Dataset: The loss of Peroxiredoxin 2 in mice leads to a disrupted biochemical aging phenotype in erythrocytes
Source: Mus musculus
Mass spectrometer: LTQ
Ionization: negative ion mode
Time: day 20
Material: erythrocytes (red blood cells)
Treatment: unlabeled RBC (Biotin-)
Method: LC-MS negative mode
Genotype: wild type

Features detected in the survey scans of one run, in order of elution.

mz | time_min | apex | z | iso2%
288.2 | 5.19 | 4.4e3 | - | -
393.6 | 5.19 | 3.0e3 | - | -
486.2 | 5.19 | 2.2e3 | - | -
512.6 | 5.19 | 2.2e3 | - | -
588.8 | 5.19 | 1.3e3 | - | -
523.8 | 5.19 | 9.4e2 | - | -
305.2 | 5.20 | 1.2e4 | - | -
453.4 | 5.20 | 2.5e3 | - | -
473.4 | 5.20 | 1.9e3 | - | -
306.3 | 5.20 | 4.3e3 | - | -
385.4 | 5.20 | 3.0e3 | - | -
376.3 | 5.20 | 2.4e3 | - | -
218.2 | 5.20 | 2.2e3 | - | -
740.4 | 5.20 | 1.9e3 | 1 | -
634.4 | 5.20 | 1.8e3 | - | -
640.3 | 5.20 | 1.6e3 | - | -
398.3 | 5.21 | 1.1e4 | - | -
770.1 | 5.21 | 7.6e3 | - | -
404.3 | 5.21 | 7.4e3 | - | -
221.3 | 5.21 | 6.9e3 | - | -
833.7 | 5.21 | 3.6e3 | - | -
581.5 | 5.21 | 2.0e3 | - | -
394.3 | 5.21 | 2.0e3 | - | -
648.4 | 5.21 | 1.8e3 | - | -
747.7 | 5.21 | 1.7e3 | - | -
536.3 | 5.21 | 1.6e3 | - | -
424.5 | 5.22 | 5.7e3 | - | -
310.5 | 5.22 | 4.8e3 | - | -
386.1 | 5.22 | 3.9e3 | - | -
220.3 | 5.22 | 3.8e3 | - | -
462.4 | 5.22 | 3.6e3 | - | -
807.8 | 5.22 | 3.6e3 | - | -
405.1 | 5.22 | 3.5e3 | - | -
809.1 | 5.22 | 3.2e3 | - | -
414.3 | 5.22 | 3.1e3 | - | -
274.3 | 5.22 | 3.1e3 | - | -
337.5 | 5.22 | 2.9e3 | - | -
160.2 | 5.22 | 2.7e3 | - | -
623.3 | 5.22 | 2.6e3 | - | -
569.3 | 5.22 | 2.3e3 | - | -
142.2 | 5.22 | 2.3e3 | - | -
842.1 | 5.22 | 2.1e3 | - | -
505.3 | 5.22 | 2.1e3 | - | -
304.3 | 5.22 | 2.1e3 | - | -
468.7 | 5.22 | 1.7e3 | - | -
413.3 | 5.23 | 4.3e3 | - | -
178.2 | 5.23 | 3.7e3 | - | -
360.3 | 5.23 | 3.6e3 | - | -
537.5 | 5.23 | 1.2e3 | - | -
328.6 | 5.23 | 6.7e3 | - | -
525.5 | 5.23 | 4.3e3 | - | -
377.3 | 5.23 | 3.8e3 | - | -
236.3 | 5.23 | 3.3e3 | - | -
511.7 | 5.23 | 2.9e3 | - | -
477.6 | 5.23 | 2.8e3 | - | -
247.2 | 5.23 | 2.7e3 | - | -
100.3 | 5.23 | 2.6e3 | - | -
534.3 | 5.23 | 1.2e3 | - | -
736.3 | 5.23 | 9.1e2 | - | -
235.2 | 5.24 | 1.1e4 | - | -
438.1 | 5.24 | 8.4e3 | - | -
322.4 | 5.24 | 8.3e3 | - | -
478.3 | 5.24 | 6.2e3 | - | -
649.1 | 5.24 | 3.8e3 | - | -
518.5 | 5.24 | 3.8e3 | - | -
354.4 | 5.24 | 3.6e3 | - | -
519.3 | 5.24 | 3.4e3 | - | -
259.3 | 5.24 | 2.5e3 | - | -
494.3 | 5.24 | 1.8e3 | - | -
671.3 | 5.24 | 9.6e2 | - | -
262.2 | 5.25 | 1.2e4 | - | -
270.4 | 5.25 | 1.0e4 | - | -
268.6 | 5.25 | 9.9e3 | - | -
471.0 | 5.25 | 8.6e3 | - | -
460.3 | 5.25 | 7.0e3 | 1 | -
369.4 | 5.25 | 6.0e3 | - | -
406.4 | 5.25 | 5.9e3 | - | -
448.5 | 5.25 | 5.7e3 | - | -
497.3 | 5.25 | 4.6e3 | - | -
481.2 | 5.25 | 3.4e3 | - | -
484.1 | 5.25 | 3.0e3 | - | -
505.6 | 5.25 | 2.8e3 | - | -
499.4 | 5.25 | 2.8e3 | - | -
350.3 | 5.25 | 2.7e3 | - | -
232.2 | 5.25 | 2.6e3 | - | -
480.1 | 5.25 | 2.6e3 | - | -
494.8 | 5.25 | 2.5e3 | - | -
777.2 | 5.25 | 2.4e3 | - | -
512.3 | 5.25 | 2.1e3 | - | -
597.0 | 5.25 | 1.7e3 | - | -
836.4 | 5.25 | 1.7e3 | - | -
866.1 | 5.25 | 1.6e3 | - | -
550.3 | 5.25 | 1.4e3 | - | -
454.3 | 5.26 | 1.3e4 | - | -
760.4 | 5.26 | 8.5e3 | 1 | -
791.9 | 5.26 | 7.9e3 | 1 | -
144.3 | 5.26 | 7.2e3 | - | -
416.3 | 5.26 | 7.1e3 | - | -
486.4 | 5.26 | 7.0e3 | - | -
442.4 | 5.26 | 7.0e3 | - | -
